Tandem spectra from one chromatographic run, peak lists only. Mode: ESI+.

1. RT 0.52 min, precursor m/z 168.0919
strong (>30%): 120.0808 121.0841
medium (5-30%): 122.0874
weak (<5%): 70.0658 84.9601 103.0544 104.0578 125.1073 128.0191 132.0523 146.0294

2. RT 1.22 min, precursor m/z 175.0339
strong (>30%): 106.9921 125.0024 128.9506 135.9453 146.9612
medium (5-30%): 55.9351 88.9688 97.0078 107.9505 125.9608 146.0596 148.0183 158.0026 175.0337

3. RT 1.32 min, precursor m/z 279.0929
strong (>30%): 219.0567 279.0928
medium (5-30%): 80.9482 82.9453 120.0809 149.0233 164.9202
weak (<5%): 52.9674 75.0683 90.9771 144.9924 205.9975 254.0744 258.2487

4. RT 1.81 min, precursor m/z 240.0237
strong (>30%): 196.0341 240.0235
medium (5-30%): 119.9613 125.8500 140.9765 148.8362 197.0373
weak (<5%): 50.0721 59.9669 115.9050 157.0139

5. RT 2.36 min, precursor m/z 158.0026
strong (>30%): 55.9351 97.0079 106.9921 113.9637 125.0024 128.9507 135.9451
medium (5-30%): 72.9377 78.9975 90.9480 90.9770 107.9505 131.9741 146.9610

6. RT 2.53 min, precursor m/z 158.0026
strong (>30%): 55.9351 97.0078 106.9921 113.9637 125.0024 128.9506
medium (5-30%): 72.9376 78.9975 90.9480 90.9770 107.9506 131.9740 135.9451 146.9610

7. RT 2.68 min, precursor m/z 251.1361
strong (>30%): 59.0498 191.1037
medium (5-30%): 57.0342 59.8927 64.9384 78.8950 80.9482 109.9427 117.0911 181.8311 184.8890 195.1313

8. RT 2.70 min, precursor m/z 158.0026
strong (>30%): 55.9351 90.9769 97.0079 106.9921 113.9638 125.0024 128.9507
medium (5-30%): 72.0813 72.9377 78.9975 90.9480 131.9741 135.9451 146.9610

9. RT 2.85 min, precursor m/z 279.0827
strong (>30%): 80.9483 149.0232 219.0565 261.0728
medium (5-30%): 63.9017 77.9684 82.9453 90.9770 144.9275 163.0818 164.9204 200.7748 218.1274 262.0759

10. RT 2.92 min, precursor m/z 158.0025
strong (>30%): 55.9351 90.9770 97.0078 106.9921 113.9637 125.0024 128.9506
medium (5-30%): 72.0813 72.9377 78.9975 98.0966 131.9741 135.9450 146.9610

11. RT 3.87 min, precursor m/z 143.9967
strong (>30%): 84.9601 100.1123 121.9661
medium (5-30%): 72.0813 102.9704 103.9558 114.1151 120.0237
weak (<5%): 58.0658 62.9297 97.0079 98.0967 101.1157 122.0192

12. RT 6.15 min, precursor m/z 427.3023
strong (>30%): 427.3021
medium (5-30%): 80.9483 90.9770
weak (<5%): 96.9221 115.0568 156.9867 279.0023 385.0959 410.7135

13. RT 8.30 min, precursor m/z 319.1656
strong (>30%): 184.8886 319.1658
weak (<5%): 64.9780 90.9770 107.0606 128.0952 182.8941 213.1130 237.1134 252.8756 278.1394 314.3882

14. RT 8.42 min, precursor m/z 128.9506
strong (>30%): 87.0044 113.9637
medium (5-30%): 77.9992 86.0067 96.0096
weak (<5%): 59.0610 84.0449 84.0812 85.0400 87.0556 88.9529 98.0138 111.9684 112.9669

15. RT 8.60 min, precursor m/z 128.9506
strong (>30%): 87.0044 113.9637
medium (5-30%): 77.9992 86.0067 96.0096 111.9684
weak (<5%): 72.9376 84.0448 84.0812 87.0556 88.9529 97.0079

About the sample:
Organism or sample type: Homo sapiens
Instrument: Q Exactive
Study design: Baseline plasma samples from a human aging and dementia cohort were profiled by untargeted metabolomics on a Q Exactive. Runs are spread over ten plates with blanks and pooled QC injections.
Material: blood plasma
Data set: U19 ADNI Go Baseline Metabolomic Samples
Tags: plasma
